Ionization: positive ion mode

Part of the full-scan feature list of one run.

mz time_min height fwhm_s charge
125.964 10.03 8.1e0 3 -
201.013 10.05 2.2e1 9 -
155.004 10.05 3.2e1 7 -
241.888 10.05 1.5e1 7 -
111.526 10.06 1.7e1 6 -
159.973 10.07 1.2e1 10 -
112.519 10.08 1.2e1 2 -
128.960 10.10 3.3e1 9 -
141.001 10.10 1.6e1 12 -
101.073 10.10 1.4e1 6 -
143.964 10.11 1.8e1 6 -
139.994 10.12 2.8e1 13 -
191.187 10.13 1.6e1 5 -
201.017 10.14 1.6e1 3 -
360.322 10.15 2.6e1 7 -
346.305 10.16 5.8e1 10 -
337.248 10.16 3.5e1 13 -
335.263 10.16 3.5e1 3 -
677.379 10.16 2.7e1 5 -
367.158 10.17 5.3e1 10 -
261.233 10.17 3.9e1 5 -
111.523 10.17 2.0e1 10 -
705.359 10.17 1.3e1 5 -
354.285 10.18 4.9e1 6 -
660.383 10.18 3.3e1 4 -
695.420 10.19 3.8e1 6 -
404.336 10.19 1.3e1 5 -
368.160 10.20 2.8e1 9 2
135.122 10.20 2.2e1 7 -
318.308 10.20 1.1e1 4 -
366.153 10.21 3.5e1 6 -
733.301 10.21 1.4e1 5 -
115.971 10.21 1.4e1 4 -
113.017 10.21 1.1e1 9 -
297.250 10.21 1.1e1 14 -
182.989 10.22 3.2e1 6 -
706.339 10.23 9.1e0 4 -
573.220 10.23 9.1e0 5 -
390.332 10.24 4.7e1 9 -
700.376 10.24 3.6e1 5 -
261.230 10.24 3.4e1 7 -
191.183 10.24 1.9e1 6 -
366.649 10.24 1.2e1 5 -
515.322 10.25 2.2e1 4 -
158.005 10.25 1.1e1 4 -
354.281 10.27 4.5e1 4 -
367.653 10.28 1.5e1 3 -
130.974 10.29 2.6e1 8 -
381.275 10.30 3.1e1 11 -
143.962 10.31 2.1e1 4 -
515.330 10.31 2.0e1 3 -
158.009 10.31 1.2e1 4 -
367.154 10.32 5.2e1 8 -
128.959 10.32 2.5e1 4 -
102.098 10.32 2.1e1 6 -
360.318 10.32 2.2e1 6 -
186.967 10.32 2.1e1 4 -
135.124 10.32 1.8e1 5 -
346.296 10.34 3.0e1 5 -
111.522 10.34 1.7e1 5 -
184.985 10.34 1.2e1 4 -
140.994 10.35 1.8e1 4 -
492.290 10.36 3.8e1 4 -
201.014 10.36 2.2e1 6 -
696.421 10.36 1.0e1 8 -
277.225 10.36 8.1e0 2 -
191.186 10.37 1.0e1 4 -
158.970 10.38 4.8e1 7 -
367.656 10.38 1.6e1 6 -
139.993 10.38 2.7e1 5 -
492.275 10.39 2.9e1 8 -
158.006 10.39 1.4e1 3 -
130.971 10.40 2.7e1 4 -
143.967 10.40 1.8e1 6 -
617.257 10.40 1.5e1 4 -
521.287 10.41 2.7e1 3 -
412.220 10.41 1.4e1 5 -
182.990 10.42 3.2e1 5 -
678.403 10.42 1.3e1 4 -
390.334 10.43 2.8e1 4 -
706.350 10.43 1.1e1 3 -
695.413 10.43 4.1e1 3 -
452.250 10.43 2.1e1 4 -
111.991 10.43 1.4e1 5 -
415.233 10.43 1.0e1 6 -
595.291 10.44 3.2e1 7 1
110.022 10.44 3.1e1 60 -
111.524 10.44 2.0e1 5 -
706.335 10.44 2.0e1 6 -
577.281 10.44 1.4e1 3 -
286.132 10.44 1.1e1 5 -
117.966 10.44 8.1e0 5 -
366.156 10.45 3.0e1 13 -
139.995 10.45 2.2e1 7 -
155.000 10.46 2.7e1 7 -
390.327 10.46 2.3e1 3 -
261.232 10.47 4.6e1 4 -
285.130 10.47 1.0e1 5 -
366.642 10.48 8.4e0 3 -
569.258 10.49 1.7e1 3 -
480.331 10.49 9.1e0 3 -
515.333 10.49 2.3e1 6 -
201.011 10.49 1.8e1 4 -
733.315 10.49 1.7e1 4 -
113.018 10.49 1.6e1 7 -
143.962 10.49 1.5e1 9 -
516.326 10.49 1.1e1 7 -
101.079 10.49 1.0e1 4 -
367.658 10.50 2.8e1 4 -
243.217 10.50 1.3e1 7 -
705.835 10.50 1.3e1 4 -
678.379 10.51 1.2e1 3 -
468.325 10.51 1.2e1 5 -
368.152 10.52 3.1e1 9 -
111.522 10.52 1.8e1 5 -
696.437 10.52 1.4e1 5 -
404.350 10.53 1.5e1 4 -
458.272 10.53 9.1e0 3 -
569.242 10.54 1.5e1 5 -
243.214 10.54 8.6e0 4 -
141.004 10.56 8.2e0 6 -
694.404 10.57 5.8e1 7 -
540.321 10.57 1.1e1 7 -
111.984 10.57 9.5e0 3 -
115.969 10.58 2.1e1 12 -
492.285 10.59 3.7e1 13 1
155.004 10.60 3.2e1 4 -
452.256 10.60 2.8e1 4 -
130.972 10.60 1.9e1 6 -
111.525 10.60 1.7e1 4 -
412.227 10.60 1.6e1 5 -
182.990 10.60 2.6e1 11 -
102.090 10.60 1.6e1 4 -
577.286 10.60 1.6e1 8 -
112.523 10.61 1.5e1 4 -
158.009 10.62 1.5e1 4 -
432.217 10.62 9.1e0 5 -
139.988 10.65 2.9e1 4 -
158.964 10.65 4.1e1 5 -
335.266 10.66 4.3e1 4 -
128.957 10.67 3.3e1 25 -
100.016 10.67 1.0e1 5 -
277.626 10.67 9.1e0 4 -
354.281 10.68 3.3e1 8 -
241.893 10.68 1.4e1 6 -
117.963 10.69 1.2e1 5 -
201.019 10.70 2.0e1 6 -
114.974 10.70 1.1e1 2 -
182.968 10.70 1.1e1 4 -
730.303 10.71 3.7e1 4 -
261.231 10.71 2.2e1 6 -
700.362 10.71 2.2e1 6 -
101.072 10.71 8.1e0 4 -
694.407 10.73 5.3e1 6 -
335.273 10.73 4.4e1 6 1
139.997 10.73 2.2e1 4 -
184.990 10.73 1.6e1 4 -
141.002 10.73 1.2e1 6 -
701.399 10.73 9.1e0 4 -
186.971 10.74 2.6e1 3 -
336.269 10.74 1.3e1 6 -
699.363 10.76 4.6e1 4 -
731.296 10.76 3.6e1 3 -
115.966 10.76 2.0e1 3 -
595.290 10.76 2.3e1 5 -
412.204 10.76 1.0e1 3 -
595.303 10.77 2.3e1 5 -
243.883 10.77 1.1e1 7 -
368.159 10.78 1.0e1 3 -
577.280 10.80 3.3e1 9 -
130.969 10.81 2.1e1 8 -
102.129 10.81 9.1e0 5 -
477.285 10.82 2.9e1 7 -
102.095 10.82 1.3e1 3 -
142.964 10.82 1.2e1 4 -
112.520 10.82 1.3e1 13 -
153.985 10.82 1.0e1 3 -
100.513 10.84 2.2e1 6 -
141.006 10.85 1.0e1 4 -
137.969 10.85 8.1e0 5 -
139.989 10.86 3.8e1 6 -
348.149 10.86 1.5e1 5 -
125.973 10.86 1.0e1 2 -
494.320 10.87 1.7e1 4 -
158.007 10.87 9.0e0 3 -
158.968 10.87 5.0e1 33 -
169.983 10.88 1.4e1 3 -
113.018 10.89 1.2e1 6 -
144.995 10.89 9.1e0 5 -
102.095 10.91 1.8e1 7 -
100.511 10.93 2.9e1 9 -
145.957 10.93 1.3e1 4 -
115.973 10.93 2.2e1 3 -
112.525 10.93 1.2e1 4 -
112.971 10.93 1.0e1 5 -
113.970 10.95 5.3e1 38 -
488.252 10.95 2.2e1 5 -
259.214 10.95 1.5e1 5 -
165.994 10.96 9.1e0 5 -
100.016 10.97 1.4e1 3 -
